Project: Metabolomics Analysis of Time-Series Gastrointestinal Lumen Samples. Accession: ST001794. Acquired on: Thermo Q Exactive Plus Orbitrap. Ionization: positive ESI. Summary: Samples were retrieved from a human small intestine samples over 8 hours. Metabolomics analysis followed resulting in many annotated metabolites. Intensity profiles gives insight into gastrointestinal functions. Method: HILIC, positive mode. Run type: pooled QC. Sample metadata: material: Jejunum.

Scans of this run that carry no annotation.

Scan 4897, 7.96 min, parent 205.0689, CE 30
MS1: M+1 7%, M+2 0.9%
205.0689[100]

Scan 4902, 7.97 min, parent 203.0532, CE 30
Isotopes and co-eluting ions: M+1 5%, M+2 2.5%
86.0967[4] 203.0532[100]

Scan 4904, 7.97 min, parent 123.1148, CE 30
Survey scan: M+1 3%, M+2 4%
77.1093[100] 123.1149[29]

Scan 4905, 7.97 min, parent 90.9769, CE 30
52.6383[79] 53.3830[98] 67.5211[100]

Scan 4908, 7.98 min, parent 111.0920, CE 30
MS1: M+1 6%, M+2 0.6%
70.0653[23] 111.0919[100]

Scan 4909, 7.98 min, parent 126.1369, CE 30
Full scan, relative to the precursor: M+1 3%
61.8952[81] 69.1006[98] 83.9080[100]

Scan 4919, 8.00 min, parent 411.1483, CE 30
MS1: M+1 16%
217.0690[100]

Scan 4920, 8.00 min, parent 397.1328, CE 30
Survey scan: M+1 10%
203.0533[100] 217.0689[30]

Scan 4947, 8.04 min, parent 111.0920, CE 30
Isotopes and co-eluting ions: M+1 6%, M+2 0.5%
70.0654[22] 111.0920[100]

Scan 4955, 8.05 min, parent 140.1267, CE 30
59.9676[2] 98.0795[3] 98.0967[3] 99.0997[5] 112.0951[5] 116.9722[5] 140.1271[100]

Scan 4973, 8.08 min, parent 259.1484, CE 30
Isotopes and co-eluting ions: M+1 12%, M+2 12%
60.9924[16] 194.1518[17] 195.0774[100]

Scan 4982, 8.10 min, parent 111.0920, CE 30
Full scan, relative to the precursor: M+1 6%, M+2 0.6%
70.0654[22] 111.0920[100]
